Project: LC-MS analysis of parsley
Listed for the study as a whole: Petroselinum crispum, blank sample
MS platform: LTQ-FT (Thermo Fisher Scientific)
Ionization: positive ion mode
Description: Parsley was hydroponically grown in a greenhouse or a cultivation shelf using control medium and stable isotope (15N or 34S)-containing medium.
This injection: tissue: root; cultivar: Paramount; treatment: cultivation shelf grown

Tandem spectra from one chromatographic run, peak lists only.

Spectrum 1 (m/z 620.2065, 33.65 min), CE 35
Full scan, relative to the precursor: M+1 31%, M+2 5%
-----
(205.053,53)
(236.098,64)
(254.058,999)
(255.115,51)
(415.850,51)
-----

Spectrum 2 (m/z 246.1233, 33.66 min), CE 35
-----
(122.054,190)
(169.031,115)
(171.949,150)
(174.026,115)
(177.040,106)
(200.089,785)
(205.119,205)
(217.976,315)
(228.000,999)
(232.060,269)
-----

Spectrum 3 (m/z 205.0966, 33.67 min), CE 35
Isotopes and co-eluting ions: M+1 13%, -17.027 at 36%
-----
(188.045,999)
-----

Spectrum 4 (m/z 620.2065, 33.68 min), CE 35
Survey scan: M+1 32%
-----
(236.081,66)
(254.034,999)
-----

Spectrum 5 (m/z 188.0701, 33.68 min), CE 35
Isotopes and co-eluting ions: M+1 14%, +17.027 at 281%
-----
(144.015,102)
(145.989,999)
-----

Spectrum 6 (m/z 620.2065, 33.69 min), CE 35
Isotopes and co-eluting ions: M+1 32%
-----
(236.109,68)
(254.045,999)
(415.895,62)
-----

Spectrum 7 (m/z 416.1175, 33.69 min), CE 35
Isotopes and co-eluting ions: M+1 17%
-----
(254.087,999)
(295.303,114)
(298.253,132)
(300.323,114)
(326.127,152)
(380.212,125)
(384.202,109)
(397.482,608)
(398.379,564)
(407.346,255)
-----

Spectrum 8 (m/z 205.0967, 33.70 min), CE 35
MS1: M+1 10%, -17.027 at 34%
-----
(187.997,999)
-----

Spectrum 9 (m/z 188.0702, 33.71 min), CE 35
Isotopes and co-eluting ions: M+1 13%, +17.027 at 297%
-----
(144.027,101)
(145.986,999)
-----

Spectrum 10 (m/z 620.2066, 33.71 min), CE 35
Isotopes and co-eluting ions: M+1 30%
-----
(236.036,80)
(254.007,999)
-----

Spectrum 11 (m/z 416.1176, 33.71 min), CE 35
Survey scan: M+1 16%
-----
(236.080,72)
(254.137,999)
(295.013,63)
(351.133,80)
(379.285,83)
(380.435,88)
(397.374,140)
(398.331,273)
(399.424,73)
(407.185,66)
-----

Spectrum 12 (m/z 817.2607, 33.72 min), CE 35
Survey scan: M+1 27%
-----
(457.290,74)
(474.991,100)
(511.266,58)
(541.200,72)
(559.308,137)
(577.291,565)
(595.277,999)
(613.026,709)
(799.351,183)
(804.798,50)
-----

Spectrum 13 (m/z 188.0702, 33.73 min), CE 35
-----
(144.045,100)
(145.986,999)
-----

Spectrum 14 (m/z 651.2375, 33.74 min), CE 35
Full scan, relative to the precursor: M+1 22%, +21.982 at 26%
-----
(188.056,391)
(205.040,999)
-----

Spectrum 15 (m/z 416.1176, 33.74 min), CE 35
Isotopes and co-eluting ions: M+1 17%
-----
(236.064,65)
(254.013,999)
(286.258,50)
(369.278,50)
(372.132,90)
(378.923,49)
(388.224,71)
(397.187,176)
(398.240,262)
(406.784,117)
-----

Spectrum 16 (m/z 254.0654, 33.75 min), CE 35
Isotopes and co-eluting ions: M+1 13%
-----
(120.948,306)
(139.069,77)
(208.045,49)
(236.016,999)
-----

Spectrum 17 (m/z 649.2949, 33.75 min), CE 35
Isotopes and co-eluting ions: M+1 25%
-----
(187.992,512)
(204.986,999)
(631.048,93)
-----

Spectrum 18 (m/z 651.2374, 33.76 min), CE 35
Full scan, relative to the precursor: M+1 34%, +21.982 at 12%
-----
(188.028,368)
(205.023,999)
-----

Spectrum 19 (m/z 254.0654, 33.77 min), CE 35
-----
(120.959,326)
(138.935,74)
(208.075,44)
(236.019,999)
-----

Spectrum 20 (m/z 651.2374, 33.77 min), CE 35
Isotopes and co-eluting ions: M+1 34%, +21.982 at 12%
-----
(188.063,348)
(205.075,999)
-----

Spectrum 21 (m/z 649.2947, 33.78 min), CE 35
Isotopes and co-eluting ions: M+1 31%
-----
(188.073,425)
(205.090,999)
(205.997,43)
(631.410,53)
-----

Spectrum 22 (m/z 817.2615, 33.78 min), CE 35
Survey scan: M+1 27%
-----
(432.998,43)
(457.228,82)
(475.123,128)
(499.109,88)
(559.156,137)
(577.306,597)
(595.205,885)
(613.126,999)
(683.430,61)
(799.192,281)
-----

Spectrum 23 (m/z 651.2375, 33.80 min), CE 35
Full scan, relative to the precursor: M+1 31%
-----
(187.980,386)
(205.091,999)
-----

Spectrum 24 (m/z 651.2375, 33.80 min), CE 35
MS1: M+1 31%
-----
(188.003,384)
(205.006,999)
-----

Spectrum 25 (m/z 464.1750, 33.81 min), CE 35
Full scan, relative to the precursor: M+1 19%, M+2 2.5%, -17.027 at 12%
-----
(145.013,80)
(162.861,224)
(270.816,40)
(303.132,54)
(320.272,239)
(321.006,999)
(338.331,176)
(338.983,699)
(356.220,54)
(446.185,43)
-----

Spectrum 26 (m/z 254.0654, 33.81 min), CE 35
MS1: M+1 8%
-----
(120.949,307)
(139.010,76)
(236.032,999)
-----

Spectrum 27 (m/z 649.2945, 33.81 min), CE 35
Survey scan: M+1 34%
-----
(188.031,313)
(205.106,999)
(486.400,59)
(614.284,58)
(630.405,40)
(639.350,53)
-----

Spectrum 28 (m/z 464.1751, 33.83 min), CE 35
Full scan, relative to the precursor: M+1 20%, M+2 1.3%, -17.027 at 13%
-----
(144.911,85)
(162.932,255)
(288.124,43)
(303.046,84)
(320.333,309)
(321.030,999)
(338.292,120)
(339.026,867)
(356.129,46)
(446.454,40)
-----

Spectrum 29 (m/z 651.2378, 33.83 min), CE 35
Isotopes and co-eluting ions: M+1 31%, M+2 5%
-----
(188.024,416)
(205.013,999)
-----

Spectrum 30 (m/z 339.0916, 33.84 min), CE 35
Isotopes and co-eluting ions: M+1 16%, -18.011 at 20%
-----
(159.030,120)
(163.117,139)
(176.824,58)
(205.182,168)
(251.142,71)
(261.054,66)
(285.063,99)
(293.213,86)
(320.333,252)
(321.108,999)
-----
